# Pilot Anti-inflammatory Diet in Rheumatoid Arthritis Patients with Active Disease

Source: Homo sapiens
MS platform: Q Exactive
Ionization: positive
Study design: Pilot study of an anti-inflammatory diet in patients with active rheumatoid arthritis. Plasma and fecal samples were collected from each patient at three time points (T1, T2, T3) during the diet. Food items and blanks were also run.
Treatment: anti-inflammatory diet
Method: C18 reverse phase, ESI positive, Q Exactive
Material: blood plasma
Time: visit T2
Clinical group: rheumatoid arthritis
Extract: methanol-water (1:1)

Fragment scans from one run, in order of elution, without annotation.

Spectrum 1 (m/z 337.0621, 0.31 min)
[132.003, 13]
[138.052, 6]
[175.045, 8]
[203.077, 13]
[204.024, 26]
[217.056, 6]
[233.051, 5]
[247.067, 6]
[279.056, 15]
[337.062, 100]

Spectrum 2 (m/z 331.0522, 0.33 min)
[56.965, 20]
[181.065, 10]
[199.075, 21]
[225.055, 61]
[243.065, 54]
[261.076, 12]
[269.044, 32]
[287.055, 87]
[305.065, 28]
[331.051, 100]

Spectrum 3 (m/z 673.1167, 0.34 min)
[199.991, 8]
[204.025, 9]
[279.056, 5]
[315.080, 60]
[337.062, 100]
[381.026, 35]
[673.116, 5]

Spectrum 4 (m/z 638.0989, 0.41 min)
[114.055, 3]
[132.066, 31]
[160.060, 100]
[293.098, 61]
[437.487, 3]

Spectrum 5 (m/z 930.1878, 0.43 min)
[132.066, 18]
[160.060, 74]
[293.098, 100]
[484.900, 3]
[819.594, 3]
[867.182, 3]

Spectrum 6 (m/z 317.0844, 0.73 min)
[66.989, 5]
[89.892, 6]
[122.038, 6]
[289.062, 12]
[317.086, 100]

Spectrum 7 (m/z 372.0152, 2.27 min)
[56.038, 4]
[80.948, 100]
[243.822, 6]
[286.808, 6]
[314.057, 23]
[336.036, 27]
[351.926, 6]

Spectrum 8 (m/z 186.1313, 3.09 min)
[61.011, 32]
[75.027, 18]
[79.022, 45]
[84.960, 15]
[93.037, 41]
[95.016, 24]
[107.053, 12]
[145.104, 30]
[163.115, 100]
[175.031, 23]

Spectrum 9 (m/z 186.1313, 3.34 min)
[61.011, 29]
[62.990, 9]
[75.027, 20]
[77.006, 9]
[79.022, 36]
[93.037, 40]
[95.016, 24]
[107.053, 11]
[145.104, 19]
[163.115, 100]

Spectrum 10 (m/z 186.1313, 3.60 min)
[61.011, 35]
[62.991, 7]
[75.027, 18]
[77.006, 9]
[79.022, 42]
[93.037, 50]
[95.016, 27]
[107.052, 11]
[145.104, 25]
[163.115, 100]

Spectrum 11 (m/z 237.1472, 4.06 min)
[80.934, 7]
[141.868, 7]
[169.015, 7]
[181.086, 17]
[195.139, 20]
[237.147, 100]

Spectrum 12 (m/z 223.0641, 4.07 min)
[76.022, 10]
[98.864, 12]
[148.970, 11]
[159.008, 20]
[177.018, 26]
[181.086, 28]
[211.842, 12]
[221.265, 11]
[223.063, 100]

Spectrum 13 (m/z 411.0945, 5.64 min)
[75.048, 6]
[99.949, 7]
[108.956, 7]
[281.690, 7]
[308.830, 15]
[411.094, 100]

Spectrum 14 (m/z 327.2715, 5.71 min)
[77.006, 16]
[95.016, 100]
[205.149, 6]
[220.270, 6]
[220.905, 7]
[235.895, 7]
[263.890, 9]
[308.828, 8]
[308.858, 10]
[327.270, 25]

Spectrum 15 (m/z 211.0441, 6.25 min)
[65.095, 5]
[119.957, 100]
[120.965, 6]
[137.967, 33]
[151.011, 9]
[152.006, 50]
[168.077, 7]
[169.079, 7]
[187.995, 16]
[194.017, 7]

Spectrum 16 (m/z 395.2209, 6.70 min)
[116.972, 30]
[158.995, 28]
[173.011, 52]
[174.990, 57]
[177.006, 32]
[187.026, 21]
[189.006, 62]
[313.167, 44]
[331.177, 100]
[349.188, 52]

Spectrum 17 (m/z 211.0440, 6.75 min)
[119.957, 94]
[137.967, 32]
[150.067, 6]
[151.011, 17]
[152.007, 100]
[160.984, 8]
[168.077, 19]
[169.080, 9]
[169.984, 7]
[187.995, 17]

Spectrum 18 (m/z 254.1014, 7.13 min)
[151.011, 23]
[152.007, 27]
[195.012, 100]
[210.920, 15]
[221.763, 15]
[254.101, 71]

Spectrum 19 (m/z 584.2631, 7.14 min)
[211.086, 6]
[213.102, 3]
[227.118, 11]
[269.104, 5]
[271.107, 7]
[271.144, 4]
[286.131, 40]
[299.139, 100]
[584.263, 6]

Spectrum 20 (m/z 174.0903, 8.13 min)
[65.027, 7]
[74.995, 6]
[92.037, 41]
[92.075, 6]
[111.056, 9]
[133.054, 9]
[133.063, 52]
[174.090, 100]

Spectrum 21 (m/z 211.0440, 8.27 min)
[111.146, 5]
[136.890, 4]
[146.158, 4]
[151.012, 16]
[152.007, 100]
[168.077, 12]
[169.081, 6]
[170.031, 15]
[194.019, 7]

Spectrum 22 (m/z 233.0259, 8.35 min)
[83.061, 8]
[87.977, 56]
[101.909, 6]
[104.009, 100]
[105.004, 15]
[147.014, 28]
[150.067, 10]
[151.070, 6]

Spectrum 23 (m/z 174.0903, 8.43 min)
[53.051, 5]
[62.038, 5]
[63.978, 5]
[65.027, 7]
[92.037, 33]
[106.053, 6]
[133.064, 53]
[134.071, 6]
[158.086, 6]
[174.090, 100]

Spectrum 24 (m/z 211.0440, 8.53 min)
[50.001, 4]
[81.883, 4]
[115.844, 4]
[119.958, 4]
[151.011, 16]
[152.007, 100]
[168.076, 8]
[169.081, 5]
[170.030, 21]
[185.995, 4]

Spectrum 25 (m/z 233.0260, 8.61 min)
[72.052, 5]
[87.978, 67]
[104.009, 100]
[105.004, 12]
[114.019, 6]
[147.014, 30]
[150.066, 16]
[151.070, 5]

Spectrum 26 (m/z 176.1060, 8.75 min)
[77.884, 14]
[82.053, 73]
[95.061, 34]
[134.072, 51]
[135.079, 100]
[135.090, 22]
[160.176, 15]
[176.105, 55]

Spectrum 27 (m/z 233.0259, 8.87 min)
[54.960, 4]
[83.061, 9]
[87.978, 57]
[104.009, 100]
[105.004, 13]
[147.014, 29]
[148.086, 5]
[150.066, 14]

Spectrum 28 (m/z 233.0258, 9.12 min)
[83.061, 10]
[87.977, 61]
[104.009, 100]
[105.004, 16]
[129.083, 5]
[147.015, 29]
[150.066, 10]

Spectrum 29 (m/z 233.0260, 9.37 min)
[62.982, 5]
[87.978, 54]
[97.956, 4]
[104.009, 100]
[105.004, 10]
[147.014, 28]
[150.066, 6]
[151.070, 5]

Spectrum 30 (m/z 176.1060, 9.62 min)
[108.005, 36]
[112.983, 39]
[135.079, 46]
[176.105, 100]

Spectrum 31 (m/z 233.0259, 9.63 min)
[83.061, 9]
[87.977, 56]
[104.009, 100]
[105.004, 10]
[147.014, 22]
[181.984, 5]

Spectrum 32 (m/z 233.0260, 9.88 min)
[87.978, 60]
[104.009, 100]
[105.004, 17]
[147.014, 27]
[150.066, 10]

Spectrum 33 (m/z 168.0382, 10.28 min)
[83.096, 3]
[84.057, 3]
[111.043, 3]
[125.082, 82]
[126.086, 100]

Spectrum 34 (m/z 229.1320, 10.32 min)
[106.040, 4]
[147.068, 6]
[147.079, 12]
[187.098, 31]
[188.106, 100]
